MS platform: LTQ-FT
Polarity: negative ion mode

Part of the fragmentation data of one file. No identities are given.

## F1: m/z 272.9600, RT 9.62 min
114.9274 5
158.9285 100
229.0329 27

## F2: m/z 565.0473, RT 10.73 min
211.1322 3
323.1017 100
428.8555 5
478.8395 3
480.8764 6

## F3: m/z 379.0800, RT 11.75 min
215.0949 2
217.1096 9
341.2237 100
342.2098 38
343.3076 10

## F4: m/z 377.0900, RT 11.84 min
215.1276 9
341.2098 100

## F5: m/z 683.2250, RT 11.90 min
341.1411 100

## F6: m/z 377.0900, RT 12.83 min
215.0950 8
341.1783 100

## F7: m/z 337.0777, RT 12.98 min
277.1060 100

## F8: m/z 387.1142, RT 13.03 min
341.2026 100

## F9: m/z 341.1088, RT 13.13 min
100.9039 7
112.9707 19
118.9880 12
125.0458 3
130.9716 8
143.0209 23
149.0326 62
160.9465 17
178.9688 100

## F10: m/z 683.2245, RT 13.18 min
341.2082 100

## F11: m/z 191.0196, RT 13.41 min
110.8745 100
129.0194 2
172.9617 28

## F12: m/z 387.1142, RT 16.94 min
341.1746 100

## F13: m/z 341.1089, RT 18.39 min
101.0240 5
112.9223 19
119.0083 16
124.9649 3
130.9310 8
143.0454 20
149.0781 4
160.9568 21
178.9754 100
281.0405 4

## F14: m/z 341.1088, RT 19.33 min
100.9233 7
113.0190 17
118.9427 14
124.9837 2
130.9701 8
142.9813 17
148.9967 2
160.9908 21
178.9715 100
281.0128 2

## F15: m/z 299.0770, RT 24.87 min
92.8595 8
137.0160 100
179.0428 3
203.0811 4
241.0715 2
253.1297 40
255.1103 2
281.2762 2

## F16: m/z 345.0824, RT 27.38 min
136.9613 3
299.1216 100

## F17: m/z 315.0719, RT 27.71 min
107.9471 8
109.0140 10
151.0179 7
152.0217 40
153.0200 100
163.0789 8
165.0289 14
179.0913 5
181.1062 2
194.9852 4
207.0966 4
225.1832 10

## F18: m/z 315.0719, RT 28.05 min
108.0381 6
108.9292 9
150.9950 5
151.9490 35
152.9404 100
162.9868 8
165.0460 13
179.0921 3
181.1165 4
195.1120 4
207.1564 4
225.0910 10

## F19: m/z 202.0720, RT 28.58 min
86.1154 4
86.9569 67
87.8778 15
113.8876 97
114.9674 22
131.9449 6
140.0605 8
158.0328 96
183.9958 100

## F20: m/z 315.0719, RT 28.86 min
107.9172 3
109.0473 8
122.9617 3
151.0550 6
152.0303 38
153.0161 100
162.9922 10
165.0026 13
181.0671 5
193.0512 2
195.0159 4
207.1211 6
225.1161 8

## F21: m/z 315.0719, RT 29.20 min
108.0160 6
108.9952 8
151.1776 7
152.1293 40
152.9796 100
154.0292 7
163.1012 9
164.9149 15
179.0852 2
181.0298 3
195.1065 3
206.9988 4
225.0342 8

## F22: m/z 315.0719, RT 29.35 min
107.9669 5
109.0145 9
151.0287 5
152.0126 34
153.0259 100
163.0928 8
165.0654 13
181.0894 3
195.1134 4
207.0780 3
225.1907 7

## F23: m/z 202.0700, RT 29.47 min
70.9724 2
86.0288 3
86.9511 67
87.9340 16
113.9170 98
114.9391 25
131.9736 5
140.0661 8
158.0841 100
184.0817 95

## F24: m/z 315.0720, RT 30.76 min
109.0190 6
152.9709 100

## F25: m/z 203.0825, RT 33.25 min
116.0409 31
142.0863 14
159.0371 100
173.0628 2
186.0114 9

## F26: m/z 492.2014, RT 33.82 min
143.0636 6
167.0187 3
178.9969 14
210.1078 10
211.1598 3
254.1460 100
255.1929 15
272.1609 85
273.1320 12
363.2542 17
364.4006 2
474.2919 40
475.3858 10

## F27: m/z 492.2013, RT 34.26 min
143.0586 4
179.0888 15
180.1205 2
210.0871 11
254.1533 100
255.1175 15
272.1611 80
273.1564 11
363.3193 16
364.3215 4
474.2901 46
475.3678 8

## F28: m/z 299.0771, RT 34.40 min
92.9451 2
136.9265 100

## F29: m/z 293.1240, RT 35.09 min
88.9518 3
100.9950 5
112.9986 7
119.0254 4
130.9730 100
143.0003 2
173.0629 6
179.0478 2

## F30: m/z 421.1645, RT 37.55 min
277.1598 100
319.2595 2
